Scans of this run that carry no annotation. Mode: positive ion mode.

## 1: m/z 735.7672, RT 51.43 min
m/z | Relative intensity
:--- | :---
124.9996 | 22
184.0729 | 1000
185.0766 | 218
186.0774 | 105
368.3878 | 337

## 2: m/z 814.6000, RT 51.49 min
m/z | Relative intensity
:--- | :---
184.0816 | 87
627.6382 | 88
628.6803 | 137
629.6595 | 1000
630.4889 | 24
673.6394 | 396
729.7178 | 36
755.6768 | 21
796.8473 | 30

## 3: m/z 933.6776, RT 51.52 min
m/z | Relative intensity
:--- | :---
286.9796 | 225
364.3243 | 36
365.3024 | 25
606.7228 | 27
609.6639 | 26
649.3557 | 24
746.7283 | 86
747.6425 | 283
748.6600 | 32
762.7053 | 24
763.6670 | 38
843.7666 | 252
875.7083 | 1000
898.1240 | 21
901.7510 | 118
915.7977 | 97
916.8201 | 39

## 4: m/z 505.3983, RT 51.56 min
m/z | Relative intensity
:--- | :---
253.2120 | 25
281.1382 | 42
283.1929 | 85
350.4117 | 26
352.3728 | 24
353.4195 | 31
375.4599 | 30
379.3940 | 45
389.4429 | 25
393.4322 | 28
402.9942 | 56
429.4184 | 27
447.5136 | 142
449.5329 | 159
460.4909 | 33
461.5477 | 36
473.5771 | 719
475.5284 | 457
486.7069 | 72
487.5788 | 1000
488.5638 | 251
497.1321 | 74

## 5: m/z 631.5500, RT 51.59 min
m/z | Relative intensity
:--- | :---
163.1197 | 235
175.1726 | 103
176.0797 | 108
187.1095 | 121
189.1181 | 136
267.2404 | 187
268.2552 | 253
271.2423 | 181
272.2413 | 218
289.2747 | 245
290.2384 | 219
291.2710 | 135
328.3473 | 109
342.3209 | 144
345.3216 | 645
346.2835 | 1000
347.2833 | 571
539.7161 | 108
557.5536 | 285
573.5723 | 121
575.5884 | 170
613.6434 | 478

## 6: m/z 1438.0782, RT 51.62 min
m/z | Relative intensity
:--- | :---
706.6630 | 908
707.6915 | 60
720.6712 | 128
730.7510 | 29
731.8599 | 54
732.6896 | 1000
733.6895 | 25
746.6586 | 154
889.7102 | 52
915.7891 | 53
1379.1808 | 60

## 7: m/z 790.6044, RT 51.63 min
m/z | Relative intensity
:--- | :---
184.0220 | 124
603.6625 | 88
604.6418 | 119
605.6544 | 1000
606.3691 | 26
649.6400 | 575
731.6383 | 25
732.6782 | 87
772.7637 | 25

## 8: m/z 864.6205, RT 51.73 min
m/z | Relative intensity
:--- | :---
540.6194 | 62
679.6703 | 116
732.7014 | 182
733.6395 | 1000
734.2783 | 46
806.7834 | 50

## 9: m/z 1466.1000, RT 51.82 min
m/z | Relative intensity
:--- | :---
732.6847 | 822
733.6505 | 1000
734.6245 | 272
746.6782 | 122
747.6701 | 153
748.6379 | 52
915.6981 | 40
916.7256 | 63
1406.1598 | 46
1407.3003 | 26

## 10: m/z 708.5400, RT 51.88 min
m/z | Relative intensity
:--- | :---
124.9997 | 26
184.0731 | 1000
185.0767 | 250
186.0774 | 104

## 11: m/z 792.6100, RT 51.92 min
m/z | Relative intensity
:--- | :---
184.0149 | 126
605.9368 | 22
606.7347 | 24
607.6543 | 67
609.6427 | 192
650.7150 | 26
651.6897 | 212
733.5969 | 1000
734.6401 | 64
774.8467 | 37

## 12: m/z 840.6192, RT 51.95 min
m/z | Relative intensity
:--- | :---
184.1109 | 34
653.6570 | 72
654.6996 | 160
655.6529 | 1000
657.4202 | 40
699.7285 | 108
708.7849 | 38
709.7167 | 35
755.7151 | 55
780.7560 | 21
781.6810 | 49
782.7722 | 43
822.7255 | 54
823.6564 | 42

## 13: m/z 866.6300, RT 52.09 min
m/z | Relative intensity
:--- | :---
227.2614 | 26
297.3004 | 29
523.7675 | 21
540.6694 | 58
541.6243 | 129
542.6649 | 161
577.6533 | 42
611.6523 | 74
681.7991 | 84
704.2020 | 25
733.9117 | 89
734.7229 | 358
735.6630 | 1000
754.5581 | 33
772.7208 | 22
807.6499 | 39
808.6726 | 81
831.1356 | 38
834.8678 | 85
848.7080 | 66
849.7915 | 44

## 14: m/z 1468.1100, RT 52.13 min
m/z | Relative intensity
:--- | :---
124.9996 | 46
184.0729 | 1000
185.0766 | 205
186.0773 | 105

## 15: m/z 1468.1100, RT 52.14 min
m/z | Relative intensity
:--- | :---
732.7319 | 374
733.7175 | 925
734.6998 | 1000
735.6775 | 550
736.6877 | 91
746.7634 | 50
747.7118 | 129
748.6882 | 155
749.7202 | 78
916.7683 | 41
917.7684 | 63
918.8940 | 40
1408.2312 | 66
1409.2456 | 27

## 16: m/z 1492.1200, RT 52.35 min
m/z | Relative intensity
:--- | :---
732.6724 | 785
733.6567 | 889
734.6261 | 221
746.6822 | 127
747.6786 | 128
748.7261 | 29
758.6774 | 802
759.6688 | 1000
760.6631 | 311
772.6927 | 110
773.7153 | 150
774.7632 | 43
915.6686 | 46
916.7234 | 61
941.8147 | 51
942.7490 | 66
943.8477 | 22
1432.3226 | 65
1433.2957 | 58

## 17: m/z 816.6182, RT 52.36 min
m/z | Relative intensity
:--- | :---
184.0695 | 144
207.0323 | 20
629.6827 | 107
630.6945 | 169
631.6702 | 1000
632.6573 | 20
633.6924 | 52
675.6055 | 51
757.5833 | 282
758.7373 | 34
798.7432 | 37
799.8151 | 62

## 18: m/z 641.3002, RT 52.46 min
m/z | Relative intensity
:--- | :---
249.2683 | 37
267.2143 | 660
267.8356 | 22
340.0067 | 272
355.3302 | 53
368.3792 | 85
622.1210 | 20
622.8611 | 44
624.2457 | 1000

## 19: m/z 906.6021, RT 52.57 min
m/z | Relative intensity
:--- | :---
309.3379 | 203
337.3796 | 87
341.2341 | 75
355.2256 | 105
429.1433 | 281
603.6538 | 70
650.0491 | 89
650.9318 | 127
651.7566 | 1000
720.8326 | 58
724.7368 | 70
760.2235 | 53
785.6931 | 86
846.8752 | 70
848.7759 | 132
849.7369 | 83
874.6941 | 86
875.7841 | 50
877.9023 | 56
887.3905 | 56
889.0073 | 326
889.9962 | 196

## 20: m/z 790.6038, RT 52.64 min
m/z | Relative intensity
:--- | :---
184.0933 | 146
227.1954 | 35
309.3250 | 47
604.0031 | 20
604.6260 | 44
605.6732 | 437
606.5654 | 24
610.8009 | 29
649.7162 | 404
732.6622 | 1000
733.6805 | 32

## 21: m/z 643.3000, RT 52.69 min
m/z | Relative intensity
:--- | :---
267.2780 | 485
269.2804 | 198
340.0318 | 90
341.1494 | 64
342.1134 | 139
624.5468 | 49
625.6742 | 246
626.3489 | 1000

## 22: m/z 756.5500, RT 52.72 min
m/z | Relative intensity
:--- | :---
184.1021 | 740
571.6027 | 31
572.5840 | 167
573.5745 | 91
695.7908 | 132
696.6190 | 1000
697.5746 | 562
698.2935 | 23

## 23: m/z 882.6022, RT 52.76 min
m/z | Relative intensity
:--- | :---
184.0022 | 250
246.1119 | 28
256.1039 | 28
283.3082 | 33
308.1280 | 107
309.3843 | 75
311.3481 | 197
498.4376 | 36
605.8129 | 36
607.6643 | 58
625.6635 | 136
626.6212 | 341
627.6010 | 1000
699.6316 | 51
764.8859 | 38
765.7343 | 124
822.7362 | 214
823.7578 | 109
848.7797 | 35
850.7935 | 62
864.8246 | 276
865.8275 | 57

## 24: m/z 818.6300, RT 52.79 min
m/z | Relative intensity
:--- | :---
184.0301 | 296
235.0374 | 30
563.7118 | 123
606.7134 | 38
607.6655 | 27
611.7093 | 24
612.6794 | 47
622.3368 | 26
631.7687 | 68
633.5950 | 361
635.6387 | 192
650.8300 | 26
675.7516 | 33
677.5405 | 424
733.7163 | 56
742.8981 | 25
747.7280 | 50
759.5270 | 1000
760.5830 | 129
786.7163 | 31
800.7554 | 143
801.7377 | 86

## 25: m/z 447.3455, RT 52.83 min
m/z | Relative intensity
:--- | :---
85.0935 | 184
99.0823 | 157
141.0809 | 681
148.9689 | 59
289.1110 | 1000
307.1635 | 343
429.4501 | 43
431.2061 | 45

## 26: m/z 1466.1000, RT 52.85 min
m/z | Relative intensity
:--- | :---
706.6843 | 82
707.6782 | 84
708.7375 | 23
732.6700 | 910
733.6504 | 1000
734.6167 | 336
746.6761 | 123
747.6741 | 157
748.6769 | 42
758.6758 | 81
759.6757 | 106
760.6625 | 40
915.7317 | 52
916.7406 | 76
1406.2560 | 49
1407.2073 | 34

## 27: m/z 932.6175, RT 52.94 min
m/z | Relative intensity
:--- | :---
281.2941 | 113
288.9771 | 130
307.2037 | 124
308.1063 | 91
309.1235 | 178
364.3522 | 142
603.3435 | 90
605.4076 | 172
627.7528 | 116
635.6065 | 121
664.5314 | 100
746.7362 | 652
747.7153 | 96
871.7867 | 139
872.8159 | 121
873.9521 | 148
874.7014 | 174
875.8615 | 103
896.7909 | 209
900.7634 | 1000
914.7501 | 720
915.7386 | 106

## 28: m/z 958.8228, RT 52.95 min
m/z | Relative intensity
:--- | :---
350.2461 | 106
383.2722 | 101
390.3481 | 261
506.3791 | 68
627.7871 | 80
631.7334 | 131
732.8865 | 66
757.7288 | 137
758.6899 | 70
770.8480 | 90
771.7789 | 64
772.6927 | 1000
773.7587 | 199
788.6365 | 72
792.5221 | 67
853.8478 | 108
898.7397 | 61
900.1592 | 166
923.8522 | 88
926.8064 | 298
940.6996 | 516
941.6688 | 217

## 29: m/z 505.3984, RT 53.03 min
m/z | Relative intensity
:--- | :---
123.1075 | 69
137.1296 | 42
205.2284 | 38
282.1678 | 42
283.1168 | 109
361.3728 | 38
407.4440 | 42
417.1315 | 61
428.4218 | 46
431.5279 | 46
445.4624 | 64
446.4649 | 41
447.4794 | 81
449.3216 | 309
469.4538 | 142
473.5125 | 132
475.3822 | 93
477.5171 | 62
486.6504 | 53
487.5220 | 1000
488.4636 | 137
497.0476 | 77

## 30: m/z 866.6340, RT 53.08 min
m/z | Relative intensity
:--- | :---
106.8992 | 27
109.0758 | 27
135.0914 | 142
153.1018 | 27
184.0731 | 123
233.0680 | 1000
235.0836 | 55
483.3343 | 25
557.3741 | 23
599.3194 | 46

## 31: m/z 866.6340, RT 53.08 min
m/z | Relative intensity
:--- | :---
233.0336 | 330
235.1149 | 79
307.3186 | 79
403.4086 | 53
483.5107 | 172
539.5863 | 139
557.5624 | 144
599.5865 | 162
635.7488 | 100
682.8186 | 444
684.7084 | 85
736.8488 | 84
756.0728 | 46
782.7612 | 69
808.6803 | 77
809.6991 | 420
810.6926 | 50
811.7507 | 89
835.7393 | 1000
836.5026 | 118
849.7589 | 197
850.6959 | 62

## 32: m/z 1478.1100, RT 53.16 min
m/z | Relative intensity
:--- | :---
719.8067 | 22
720.6730 | 835
732.7338 | 55
734.7102 | 127
746.7069 | 48
758.6620 | 1000
759.6558 | 47
772.6744 | 141
903.7816 | 53
941.7150 | 63
1419.2050 | 63

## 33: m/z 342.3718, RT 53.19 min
m/z | Relative intensity
:--- | :---
128.0300 | 34
141.1757 | 35
151.0571 | 42
165.1956 | 67
170.1339 | 62
171.1824 | 33
172.1277 | 49
200.1902 | 40
202.2508 | 46
220.2234 | 29
227.2095 | 36
233.2019 | 72
281.2280 | 54
282.3085 | 314
285.3507 | 89
296.1718 | 281
297.6763 | 30
298.7736 | 41
300.3291 | 166
313.1741 | 30
325.3296 | 1000
326.0086 | 83

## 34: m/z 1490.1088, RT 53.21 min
m/z | Relative intensity
:--- | :---
732.6437 | 919
746.6450 | 103
758.6682 | 1000
759.7627 | 24
772.7082 | 155
915.6940 | 49
941.7223 | 61
1431.2003 | 70

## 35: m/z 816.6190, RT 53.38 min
m/z | Relative intensity
:--- | :---
184.1081 | 61
629.8137 | 24
630.7792 | 121
631.7090 | 1000
675.7502 | 263
757.7305 | 52
758.7240 | 301
799.0137 | 31
799.6880 | 31

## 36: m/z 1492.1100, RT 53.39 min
m/z | Relative intensity
:--- | :---
732.6543 | 832
733.6794 | 917
734.6656 | 254
746.7037 | 119
747.6987 | 134
748.7059 | 34
758.6665 | 857
759.6764 | 1000
760.6837 | 290
772.6779 | 109
773.7057 | 138
774.8217 | 38
915.7617 | 34
916.7480 | 51
917.7740 | 21
941.7080 | 36
942.7670 | 50
943.8522 | 22
1432.1234 | 81
1433.2162 | 50

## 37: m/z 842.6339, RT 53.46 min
m/z | Relative intensity
:--- | :---
184.0059 | 71
655.6963 | 92
656.7008 | 148
657.7020 | 1000
659.6023 | 24
782.8387 | 26
783.7164 | 150
784.6646 | 58
824.7856 | 42

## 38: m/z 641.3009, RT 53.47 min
m/z | Relative intensity
:--- | :---
267.2292 | 420
283.2889 | 30
309.2995 | 23
340.0105 | 155
355.3069 | 20
363.2464 | 22
364.1906 | 28
419.2684 | 46
420.2890 | 79
421.3153 | 33
475.4806 | 20
476.4580 | 51
527.3948 | 21
528.4065 | 73
529.4344 | 71
583.3833 | 114
584.3930 | 1000
585.4006 | 747
586.4660 | 24
594.5714 | 41
622.7064 | 97
624.2011 | 784

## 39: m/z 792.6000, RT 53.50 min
m/z | Relative intensity
:--- | :---
184.0446 | 710
605.6555 | 93
606.6937 | 123
607.6533 | 702
649.6773 | 74
650.7415 | 136
651.6134 | 1000
652.2506 | 35
733.5774 | 22

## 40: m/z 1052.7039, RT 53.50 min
m/z | Relative intensity
:--- | :---
132.1503 | 27
133.0854 | 38
146.1728 | 29
184.0726 | 87
227.2007 | 50
269.2465 | 1000
281.2465 | 152
297.2787 | 142
309.2778 | 970
331.0237 | 44
360.7286 | 30
622.2119 | 28
654.4317 | 31
692.9020 | 40
709.4093 | 28
857.6085 | 34
868.3433 | 32
1035.6438 | 34

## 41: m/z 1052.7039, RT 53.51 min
m/z | Relative intensity
:--- | :---
255.2007 | 62
269.2182 | 584
281.2796 | 64
297.3164 | 119
309.3415 | 568
384.2979 | 50
446.3005 | 64
548.6195 | 422
566.6038 | 48
648.6805 | 52
710.8179 | 110
738.6307 | 49
872.7795 | 61
890.9124 | 100
910.8167 | 46
929.0703 | 46
994.9166 | 44
1016.9418 | 51
1020.8947 | 220
1033.9175 | 57
1034.9340 | 1000
1036.0566 | 110

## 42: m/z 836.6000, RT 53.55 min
m/z | Relative intensity
:--- | :---
184.0336 | 1000
185.0413 | 227
186.0497 | 74
262.0405 | 31
625.6235 | 36
651.6162 | 109
738.7590 | 25
749.6853 | 29

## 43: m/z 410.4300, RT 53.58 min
m/z | Relative intensity
:--- | :---
95.1181 | 61
102.0916 | 136
111.1515 | 48
123.1238 | 112
125.1694 | 43
153.1649 | 35
166.1818 | 34
242.2856 | 47
283.3001 | 37
284.3371 | 366
308.3835 | 41
311.3594 | 57
339.6602 | 39
349.6834 | 73
351.3641 | 53
352.3947 | 216
367.4199 | 62
374.4487 | 152
375.4404 | 56
391.4295 | 541
392.4364 | 1000
393.4841 | 367

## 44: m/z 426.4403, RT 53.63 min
m/z | Relative intensity
:--- | :---
259.2404 | 272
328.3075 | 84
339.3477 | 37
342.3786 | 30
351.4098 | 23
354.4249 | 46
366.3924 | 103
367.2171 | 23
370.6672 | 127
371.3649 | 44
381.2249 | 38
382.4429 | 43
384.3747 | 94
408.4700 | 565
409.4474 | 1000
410.3042 | 36
417.7369 | 103

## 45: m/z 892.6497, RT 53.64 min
m/z | Relative intensity
:--- | :---
184.0728 | 1000
185.0767 | 81
190.8881 | 64
215.9184 | 55
233.0685 | 282
234.7882 | 47
300.1844 | 54
451.2629 | 48
454.7932 | 54
465.9761 | 51
468.4687 | 52
469.9863 | 48
488.1427 | 59
504.1220 | 62
637.5317 | 68
647.4993 | 131

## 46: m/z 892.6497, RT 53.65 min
m/z | Relative intensity
:--- | :---
255.3203 | 48
584.6339 | 69
603.6136 | 53
626.7115 | 52
637.6645 | 448
638.4143 | 45
647.7511 | 67
707.6875 | 332
709.5559 | 62
747.7535 | 93
756.5463 | 113
759.7950 | 80
760.6274 | 267
761.7385 | 1000
771.5322 | 274
816.6807 | 47
833.7174 | 68
834.7094 | 262
860.6971 | 594
874.6062 | 466
875.8627 | 155
876.6715 | 73

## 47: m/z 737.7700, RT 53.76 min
m/z | Relative intensity
:--- | :---
128.0107 | 40
133.0346 | 42
145.0313 | 45
162.9552 | 100
184.0730 | 1000
185.0768 | 211
186.0772 | 160
368.3881 | 140
369.3920 | 375
370.3936 | 182
387.2933 | 51
388.2909 | 74
456.7350 | 40
604.5918 | 40

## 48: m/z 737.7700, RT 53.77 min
m/z | Relative intensity
:--- | :---
350.3703 | 24
368.4446 | 519
369.4231 | 1000
370.4207 | 542
596.7037 | 21

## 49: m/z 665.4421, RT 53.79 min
m/z | Relative intensity
:--- | :---
184.1355 | 220
281.2966 | 80
283.2727 | 57
307.2765 | 58
311.3246 | 48
369.4508 | 50
371.1650 | 108
459.4244 | 105
524.6697 | 246
547.7686 | 72
553.5110 | 63
570.2300 | 66
581.6165 | 101
606.8705 | 66
607.7471 | 204
608.5369 | 402
609.4512 | 763
629.7346 | 105
630.6916 | 294
646.7211 | 432
647.6827 | 1000
648.7003 | 285

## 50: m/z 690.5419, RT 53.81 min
m/z | Relative intensity
:--- | :---
184.0341 | 931
450.3857 | 62
549.5820 | 1000
550.4807 | 27
672.7336 | 36

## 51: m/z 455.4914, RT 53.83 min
m/z | Relative intensity
:--- | :---
123.1298 | 27
187.1706 | 128
203.2537 | 40
231.2489 | 23
245.2101 | 23
287.3600 | 23
395.4830 | 1000
396.3956 | 24
398.7818 | 22
399.4835 | 51
402.4316 | 39
408.9369 | 29
420.4131 | 253
423.4653 | 34
437.4778 | 331
438.5212 | 203

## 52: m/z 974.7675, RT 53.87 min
m/z | Relative intensity
:--- | :---
184.0730 | 48
368.3886 | 65
383.1388 | 52
439.2026 | 378
495.2643 | 1000
551.3273 | 518
598.2037 | 20
607.3917 | 59

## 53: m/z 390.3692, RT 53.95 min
m/z | Relative intensity
:--- | :---
106.8932 | 8
109.1007 | 7
188.1625 | 6
194.1323 | 8
230.2164 | 7
289.0880 | 9
292.2990 | 177
372.3524 | 8
390.3696 | 1000

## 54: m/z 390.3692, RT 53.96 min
m/z | Relative intensity
:--- | :---
112.0790 | 61
138.1031 | 104
152.1870 | 57
171.1828 | 51
181.2287 | 56
183.2163 | 56
185.2078 | 66
197.1132 | 51
231.2554 | 68
292.3450 | 1000
293.1058 | 123
301.2852 | 49
307.3065 | 106
313.3181 | 70
329.1385 | 48
330.3282 | 74
332.3790 | 74
353.4220 | 114
354.3527 | 59
355.3568 | 206
373.3933 | 637
379.2795 | 56

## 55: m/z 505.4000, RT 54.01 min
m/z | Relative intensity
:--- | :---
179.2147 | 31
193.1601 | 40
221.1740 | 98
223.0559 | 35
281.2024 | 48
283.1364 | 129
291.3094 | 30
308.3531 | 31
309.2928 | 31
343.1396 | 40
355.1412 | 245
431.5231 | 31
445.5189 | 46
447.5292 | 73
448.4886 | 38
449.4263 | 90
461.7094 | 32
473.6749 | 34
477.5490 | 38
486.6576 | 48
487.5346 | 1000
488.4824 | 122

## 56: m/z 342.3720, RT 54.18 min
m/z | Relative intensity
:--- | :---
324.4017 | 1000
325.2585 | 62

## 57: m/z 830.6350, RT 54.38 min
m/z | Relative intensity
:--- | :---
146.9814 | 608
184.0728 | 246
246.0883 | 231
247.0918 | 105
248.0935 | 29
341.3040 | 47
487.2203 | 27
625.5179 | 194
647.4995 | 1000
771.4896 | 117

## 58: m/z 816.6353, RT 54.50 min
m/z | Relative intensity
:--- | :---
184.0736 | 1000
506.4565 | 32
550.4897 | 164
629.7271 | 28
630.8929 | 74
631.6837 | 821
632.3062 | 30
675.6632 | 345
757.6449 | 107
773.7261 | 24
798.7245 | 39
799.7925 | 23

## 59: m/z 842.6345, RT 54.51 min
m/z | Relative intensity
:--- | :---
94.8807 | 39
97.8583 | 44
105.0694 | 56
106.8946 | 60
146.9821 | 50
153.9005 | 43
154.9533 | 41
184.0728 | 1000
207.0521 | 579
208.0552 | 66
227.2006 | 139
246.0881 | 62
281.2451 | 122
311.2934 | 59
370.1279 | 46
638.5776 | 42
655.2206 | 44
657.5716 | 106
659.4944 | 116
667.4964 | 51
668.2601 | 52
709.7109 | 48

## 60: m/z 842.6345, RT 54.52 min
m/z | Relative intensity
:--- | :---
184.0427 | 33
207.0789 | 32
227.2773 | 34
255.2192 | 22
576.6043 | 59
587.6268 | 39
655.6659 | 57
656.6278 | 96
657.6793 | 1000
658.3425 | 29
659.5149 | 31
701.6406 | 479
702.5377 | 23
782.7745 | 46
783.6796 | 131
784.7877 | 163
795.8983 | 25
807.8268 | 20
810.8951 | 55
824.6127 | 79

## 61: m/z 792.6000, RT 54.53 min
m/z | Relative intensity
:--- | :---
184.0638 | 386
605.7603 | 20
606.6823 | 26
607.6552 | 142
612.7867 | 22
651.6367 | 1000

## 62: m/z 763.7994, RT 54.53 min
m/z | Relative intensity
:--- | :---
184.0728 | 1000
185.0765 | 165
186.0773 | 64
382.4028 | 780
387.2898 | 33
388.2940 | 31
578.5176 | 30

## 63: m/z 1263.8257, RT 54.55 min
m/z | Relative intensity
:--- | :---
579.3710 | 70
613.7264 | 79
630.8517 | 56
631.8857 | 61
661.5031 | 120
692.7516 | 60
706.7174 | 96
807.8062 | 148
921.8293 | 87
922.9249 | 83
955.9417 | 188
956.8541 | 243
970.8514 | 140
972.9259 | 776
973.6907 | 81
1078.9430 | 177
1149.8817 | 100
1150.9540 | 69
1188.1493 | 171
1228.3430 | 162
1246.0022 | 219
1263.8099 | 1000

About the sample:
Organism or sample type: Homo sapiens
Acquired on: LTQ Orbitrap Velos
Material: primary lung fibroblasts
Method: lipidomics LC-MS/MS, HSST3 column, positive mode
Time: 48 h
Treatment: icMERS-CoV infection
Project: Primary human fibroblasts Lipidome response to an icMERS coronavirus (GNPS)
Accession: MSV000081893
